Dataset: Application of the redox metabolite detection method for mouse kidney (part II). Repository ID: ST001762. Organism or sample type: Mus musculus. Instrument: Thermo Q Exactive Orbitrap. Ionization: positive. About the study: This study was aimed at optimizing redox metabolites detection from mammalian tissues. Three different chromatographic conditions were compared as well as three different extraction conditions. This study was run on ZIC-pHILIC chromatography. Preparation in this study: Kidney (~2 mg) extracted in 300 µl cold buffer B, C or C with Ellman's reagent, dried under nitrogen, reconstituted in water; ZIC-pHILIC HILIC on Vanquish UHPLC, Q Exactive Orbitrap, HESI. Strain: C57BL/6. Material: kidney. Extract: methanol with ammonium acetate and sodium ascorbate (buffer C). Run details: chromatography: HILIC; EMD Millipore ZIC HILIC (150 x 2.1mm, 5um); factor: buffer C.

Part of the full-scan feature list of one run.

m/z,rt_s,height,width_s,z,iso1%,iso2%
470.144,583,3.8e5,10,-,-,-
668.157,583,3.7e5,9,-,-,-
130.061,583,3.3e5,18,-,-,-
346.197,583,3.2e5,15,-,-,-
475.083,583,2.8e5,10,-,-,-
629.136,583,2.6e5,13,-,-,-
524.185,583,2.1e5,6,-,-,-
85.028,583,2.0e5,18,-,-,-
172.116,583,1.7e5,24,-,-,-
359.193,583,1.7e5,10,-,-,-
72.081,583,1.4e5,21,-,-,-
448.121,583,1.3e5,9,-,-,-
308.160,585,4.8e5,9,-,-,-
646.174,585,4.1e5,13,-,-,-
340.028,585,2.9e5,19,-,-,-
407.115,585,2.5e5,9,-,-,-
883.209,585,2.4e5,9,-,-,-
690.138,585,2.1e5,7,-,-,-
401.063,585,2.0e5,12,-,-,-
409.154,585,2.0e5,16,-,-,-
294.040,585,1.7e5,10,-,-,-
488.395,585,1.6e5,101,-,-,-
172.152,585,1.5e5,27,-,-,-
491.156,585,1.3e5,9,-,-,-
443.093,586,1.8e5,6,-,-,-
299.171,586,1.6e5,12,-,-,-
255.134,586,1.5e5,35,-,-,-
118.065,588,5.7e5,16,-,-,-
156.042,588,4.1e5,13,-,-,-
353.108,588,3.0e5,12,-,-,-
318.129,588,1.3e5,16,-,-,-
91.769,588,1.1e5,22,-,-,-
423.074,589,4.9e5,12,-,-,-
417.187,589,4.9e5,16,-,-,-
775.134,589,4.8e5,10,-,-,-
118.057,589,4.5e5,13,-,-,-
441.176,589,3.6e5,10,-,-,-
71.073,589,2.5e5,10,-,-,-
735.572,589,2.3e5,61,-,-,-
214.082,589,2.0e5,15,-,-,-
